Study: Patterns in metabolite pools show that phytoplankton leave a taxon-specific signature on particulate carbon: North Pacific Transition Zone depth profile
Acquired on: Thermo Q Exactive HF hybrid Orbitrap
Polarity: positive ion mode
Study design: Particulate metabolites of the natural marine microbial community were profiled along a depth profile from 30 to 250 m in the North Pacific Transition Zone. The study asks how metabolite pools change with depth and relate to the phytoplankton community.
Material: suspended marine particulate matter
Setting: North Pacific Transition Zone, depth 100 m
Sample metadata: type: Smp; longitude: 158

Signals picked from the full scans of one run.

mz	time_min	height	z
202.108	2.30	4.7e4	-
232.154	2.30	4.2e4	-
107.050	2.30	4.1e4	-
226.107	2.30	4.0e4	-
260.150	2.30	3.8e4	-
147.055	2.30	3.6e4	-
190.134	2.30	3.5e4	-
272.150	2.30	3.3e4	-
259.255	2.32	1.5e5	-
321.157	2.32	1.3e5	-
148.087	2.32	1.3e5	-
201.112	2.32	1.2e5	-
105.070	2.32	1.1e5	-
191.093	2.32	1.1e5	-
95.086	2.32	1.0e5	-
196.144	2.32	1.0e5	-
187.004	2.32	9.7e4	-
137.071	2.32	9.4e4	-
166.109	2.32	9.4e4	-
300.181	2.32	9.1e4	-
300.192	2.32	9.1e4	-
232.119	2.32	8.4e4	-
176.082	2.32	8.1e4	-
280.155	2.32	7.9e4	-
210.113	2.32	7.9e4	-
162.103	2.32	7.8e4	-
261.121	2.32	7.5e4	-
107.061	2.32	7.4e4	-
193.109	2.32	7.1e4	-
190.097	2.32	7.0e4	-
156.102	2.32	6.9e4	-
231.124	2.32	6.9e4	-
196.108	2.32	6.2e4	-
265.143	2.32	6.1e4	-
263.111	2.32	5.9e4	-
190.072	2.32	5.4e4	-
152.071	2.32	5.1e4	-
139.075	2.32	5.1e4	-
128.107	2.32	5.0e4	-
237.123	2.32	4.7e4	-
115.087	2.32	4.6e4	-
225.123	2.32	4.5e4	-
256.166	2.32	4.4e4	-
170.129	2.32	4.4e4	-
152.107	2.32	4.3e4	-
244.119	2.32	3.8e4	-
243.134	2.32	3.8e4	-
268.154	2.32	3.6e4	-
93.045	2.32	3.5e4	-
142.098	2.33	1.5e5	-
173.128	2.33	1.1e5	-
84.056	2.33	8.2e4	-
154.080	2.33	7.9e4	-
93.070	2.33	7.7e4	-
134.071	2.33	7.5e4	-
263.175	2.33	7.0e4	-
138.091	2.33	6.6e4	-
154.086	2.33	5.3e4	-
188.128	2.33	5.1e4	-
164.093	2.33	4.8e4	-
168.088	2.33	4.6e4	-
126.055	2.33	4.4e4	-
219.124	2.33	4.0e4	-
136.062	2.33	3.7e4	-
136.112	2.33	3.3e4	-
249.123	2.33	3.2e4	-
262.165	2.35	1.0e5	-
380.174	2.35	9.7e4	-
394.189	2.35	8.7e4	-
329.280	2.35	6.3e4	-
166.094	2.35	6.2e4	-
261.160	2.35	5.9e4	-
280.176	2.35	5.9e4	-
129.077	2.35	5.7e4	-
245.165	2.35	5.1e4	-
421.200	2.35	5.0e4	-
183.114	2.35	4.2e4	-
330.264	2.35	4.1e4	-
115.050	2.35	3.8e4	-
197.129	2.35	3.7e4	-
190.050	2.35	3.6e4	-
176.093	2.35	3.4e4	-
135.067	2.36	8.2e4	-
422.184	2.36	6.4e4	-
105.066	2.36	5.9e4	-
170.092	2.36	4.7e4	-
279.159	2.36	4.3e4	-
114.055	2.36	3.9e4	-
214.127	2.36	3.7e4	-
186.222	2.36	2.7e4	-
452.193	2.38	1.2e5	-
444.271	2.38	1.2e5	-
336.148	2.38	4.9e4	-
113.084	2.38	3.5e4	-
213.094	2.39	1.4e5	-
82.066	2.39	1.2e5	-
130.134	2.39	1.0e5	-
158.081	2.39	3.6e4	-
63.058	2.39	3.5e4	-
100.051	2.39	3.4e4	-
281.150	2.39	3.4e4	-
361.603	2.41	6.1e4	-
373.093	2.41	4.1e4	-
73.077	2.44	1.4e5	-
89.071	2.44	1.2e5	-
199.144	2.44	1.0e5	-
141.066	2.44	8.6e4	-
137.082	2.44	8.5e4	-
145.097	2.44	6.3e4	-
162.091	2.44	5.4e4	-
139.988	2.44	4.2e4	-
110.080	2.44	4.2e4	-
414.989	2.44	3.9e4	-
132.077	2.44	3.8e4	-
117.103	2.44	3.5e4	-
234.134	2.44	2.8e4	-
168.946	2.45	4.8e4	-
270.134	2.45	4.0e4	-
445.586	2.45	3.8e4	-
147.931	2.45	3.6e4	-
506.040	2.45	3.0e4	-
126.078	2.47	8.9e4	-
88.051	2.47	5.1e4	-
190.134	2.47	3.1e4	-
96.045	2.50	8.8e4	-
112.059	2.50	2.5e4	-
106.972	2.50	2.4e4	-
467.147	2.51	1.2e5	-
178.986	2.51	3.8e4	-
423.121	2.51	3.5e4	-
489.129	2.51	3.4e4	-
283.165	2.51	2.9e4	-
247.174	2.51	2.7e4	-
264.181	2.53	1.1e5	-
350.612	2.53	6.0e4	-
274.274	2.53	3.2e4	-
277.199	2.53	3.1e4	-
551.129	2.54	4.9e4	-
181.134	2.54	3.8e4	-
163.123	2.54	3.1e4	-
68.050	2.54	2.6e4	-
335.978	2.57	4.2e4	-
309.041	2.57	3.6e4	-
193.144	2.57	2.7e4	-
133.105	2.59	3.1e4	-
151.092	2.61	9.9e4	-
131.163	2.61	4.3e4	-
253.059	2.61	4.1e4	-
226.211	2.61	2.5e4	-
194.093	2.61	2.5e4	-
130.065	2.62	3.6e4	-
219.124	2.62	3.2e4	-
144.928	2.62	2.8e4	-
227.539	2.64	3.4e4	-
114.055	2.64	2.9e4	-
90.055	2.64	2.9e4	-
456.576	2.64	2.4e4	-
123.055	2.65	7.3e4	-
149.060	2.65	4.0e4	-
446.865	2.65	2.9e4	-
192.138	2.68	2.4e4	-
403.594	2.70	6.6e4	-
346.223	2.70	3.4e4	-
427.025	2.71	9.8e4	-
397.166	2.71	7.0e4	-
342.108	2.71	6.9e4	-
157.134	2.71	6.3e4	-
75.094	2.71	6.2e4	-
312.910	2.71	5.1e4	-
270.148	2.71	4.9e4	-
160.133	2.71	4.8e4	-
68.050	2.71	4.1e4	-
272.150	2.71	3.2e4	-
244.263	2.71	2.7e4	-
140.107	2.73	7.5e4	-
159.149	2.73	4.7e4	-
339.264	2.74	7.0e4	-
403.025	2.74	6.8e4	-
323.175	2.74	5.2e4	-
430.281	2.74	5.0e4	-
356.938	2.74	3.6e4	-
424.024	2.74	3.5e4	-
520.355	2.74	3.2e4	-
310.061	2.74	2.5e4	-
384.403	2.74	2.5e4	-
158.118	2.74	2.5e4	-
210.076	2.74	2.4e4	-
239.944	2.76	1.1e5	-
386.977	2.76	8.7e4	-
358.234	2.76	6.1e4	-
101.079	2.76	4.5e4	-
323.269	2.76	4.4e4	-
274.274	2.76	3.0e4	-
445.585	2.76	2.7e4	-
237.946	2.77	1.4e5	-
341.919	2.77	4.5e4	-
380.174	2.77	3.5e4	-
139.988	2.77	3.0e4	-
249.123	2.77	2.9e4	-
164.093	2.77	2.5e4	-
97.040	2.79	1.3e5	-
383.400	2.79	9.3e4	-
359.966	2.79	8.3e4	-
381.238	2.79	7.7e4	-
302.223	2.79	5.0e4	-
316.176	2.79	4.5e4	-
208.002	2.79	3.6e4	-
202.108	2.79	3.4e4	-
382.222	2.79	3.0e4	-
326.925	2.79	2.9e4	-
225.123	2.79	2.8e4	-
148.039	2.79	2.5e4	-
285.181	2.80	1.2e5	-
286.212	2.80	6.1e4	-
288.207	2.80	4.6e4	-
369.135	2.80	4.1e4	-
433.255	2.80	3.8e4	-
285.200	2.80	3.4e4	-
213.094	2.82	1.2e5	-
398.265	2.82	9.1e4	-
339.920	2.82	8.4e4	-
143.154	2.82	5.8e4	-
241.943	2.82	3.9e4	-
360.248	2.82	2.9e4	-
259.148	2.83	4.8e4	-
327.337	2.83	4.4e4	-
208.108	2.83	3.4e4	-
73.077	2.83	3.3e4	-
367.952	2.83	3.1e4	-
166.117	2.83	2.8e4	-
430.036	2.85	4.9e4	-
429.024	2.85	3.9e4	-
154.086	2.85	3.1e4	-
358.201	2.85	2.8e4	-
449.265	2.86	5.1e4	-
199.181	2.86	3.7e4	-
149.931	2.86	3.1e4	-
260.150	2.86	2.8e4	-
299.160	2.86	2.5e4	-
219.124	2.88	3.3e4	-
170.092	2.92	3.3e4	-
190.050	2.92	3.1e4	-
93.045	2.92	3.1e4	-
211.108	2.94	4.0e4	-
318.170	2.94	3.5e4	-
190.134	2.94	3.1e4	-
100.059	2.94	3.0e4	-
203.129	2.95	3.4e4	-
168.946	2.95	3.0e4	-
147.055	2.95	3.0e4	-
98.080	2.95	2.7e4	-
158.097	2.95	2.7e4	-
168.096	2.97	1.4e5	-
188.128	2.97	3.2e4	-
105.074	2.97	2.7e4	-
509.139	2.97	2.5e4	-
197.122	2.98	4.8e4	-
225.123	2.98	3.2e4	-
261.160	2.98	3.1e4	-
154.947	2.98	3.0e4	-
186.113	2.98	2.9e4	-
139.988	3.00	2.8e4	-
359.243	3.02	7.1e4	-
95.086	3.02	3.8e4	-
136.022	3.02	3.4e4	-
100.051	3.02	3.3e4	-
111.075	3.02	3.1e4	-
149.931	3.02	3.0e4	-
283.165	3.02	2.9e4	-
209.128	3.02	2.9e4	-
135.097	3.03	5.7e4	-
166.109	3.03	3.6e4	-
132.077	3.03	2.9e4	-
236.910	3.05	5.6e4	-
199.049	3.05	3.4e4	-
211.300	3.05	3.0e4	-
90.055	3.05	3.0e4	-
121.076	3.05	2.5e4	-
166.061	3.06	6.3e4	-
148.097	3.06	6.3e4	-
315.191	3.06	5.0e4	-
189.002	3.06	3.7e4	-
117.102	3.06	3.3e4	-
190.050	3.06	2.8e4	-
177.055	3.06	2.8e4	-
126.078	3.08	8.7e4	-
263.175	3.08	3.5e4	-
332.186	3.08	3.3e4	-
288.144	3.08	2.8e4	-
423.121	3.08	2.8e4	-
68.050	3.08	2.7e4	-
145.097	3.08	2.7e4	-
147.977	3.09	4.4e4	-
192.096	3.09	4.3e4	-
148.039	3.09	2.6e4	-
213.094	3.11	1.0e5	-
314.186	3.11	9.7e4	-
445.274	3.11	3.0e4	-
313.143	3.11	2.8e4	-
270.134	3.11	2.7e4	-
135.092	3.11	2.7e4	-
165.139	3.14	3.0e4	-
166.117	3.15	3.4e4	-
107.049	3.15	2.9e4	-
165.077	3.17	3.5e4	-
332.186	3.17	3.2e4	-
159.149	3.17	2.6e4	-
119.086	3.18	3.8e4	-
106.053	3.18	3.4e4	-
335.978	3.18	3.3e4	-
336.326	3.18	2.9e4	-
234.135	3.18	2.6e4	-
258.156	3.20	3.5e4	-
285.200	3.20	3.2e4	-
145.097	3.21	2.7e4	-
414.989	3.23	4.2e4	-
261.160	3.23	2.8e4	-
121.076	3.24	2.4e4	-
392.603	3.26	3.9e4	-
294.952	3.26	3.7e4	-
137.096	3.26	3.1e4	-
244.119	3.26	2.9e4	-
165.008	3.27	1.4e5	-
128.071	3.27	8.3e4	-
243.207	3.27	6.3e4	-
132.965	3.27	5.9e4	-
196.885	3.27	3.6e4	-
149.107	3.27	3.6e4	-
274.274	3.27	3.6e4	-
174.103	3.27	3.5e4	-
240.171	3.27	3.4e4	-
278.248	3.27	3.4e4	-
283.165	3.27	3.3e4	-
173.129	3.27	3.3e4	-
163.123	3.27	3.1e4	-
413.779	3.29	6.1e4	-
325.849	3.29	3.5e4	-
227.537	3.29	3.5e4	-
272.150	3.29	3.5e4	-
177.077	3.29	3.3e4	-
353.352	3.29	3.3e4	-
113.084	3.29	2.8e4	-
275.937	3.29	2.8e4	-
105.954	3.30	1.1e5	-
213.094	3.30	9.9e4	-
167.007	3.30	7.8e4	-
182.129	3.30	4.2e4	-
223.896	3.30	4.1e4	-
119.086	3.30	3.4e4	-
277.935	3.30	3.2e4	-
187.097	3.30	2.7e4	-
68.050	3.30	2.7e4	-
194.886	3.32	1.3e5	-
145.979	3.32	9.1e4	-
310.830	3.32	4.6e4	-
342.107	3.32	3.6e4	-
551.129	3.32	3.5e4	-
106.053	3.32	3.3e4	-
308.832	3.32	3.0e4	-
89.080	3.32	2.7e4	-
262.144	3.32	2.6e4	-
219.899	3.33	1.5e5	-
456.885	3.33	6.9e4	-
234.912	3.33	5.8e4	-
328.842	3.33	5.5e4	-
368.822	3.33	4.6e4	-
421.200	3.33	4.6e4	-
415.776	3.33	4.5e4	-
446.865	3.33	4.4e4	-
161.096	3.33	4.3e4	-
411.780	3.33	3.7e4	-
199.049	3.33	3.4e4	-
210.124	3.33	3.4e4	-
366.823	3.33	2.8e4	-
188.128	3.33	2.8e4	-
370.821	3.33	2.5e4	-
284.149	3.35	1.4e5	-
165.077	3.35	3.9e4	-
394.189	3.35	3.8e4	-
260.150	3.35	3.3e4	-
433.255	3.35	3.1e4	-
221.897	3.37	1.4e5	-
130.967	3.37	1.2e5	-
458.883	3.37	6.7e4	-
158.081	3.37	3.6e4	-
422.184	3.37	3.4e4	-
208.002	3.37	3.0e4	-
168.102	3.37	3.0e4	-
243.134	3.37	3.0e4	-
187.004	3.38	6.4e4	-
180.159	3.38	3.4e4	-
406.222	3.38	3.3e4	-
107.086	3.38	2.9e4	-
340.619	3.38	2.8e4	-
315.043	3.40	4.1e4	-
108.056	3.40	4.0e4	-
253.059	3.40	3.9e4	-
367.952	3.40	2.9e4	-
97.065	3.40	2.7e4	-
130.065	3.40	2.6e4	-
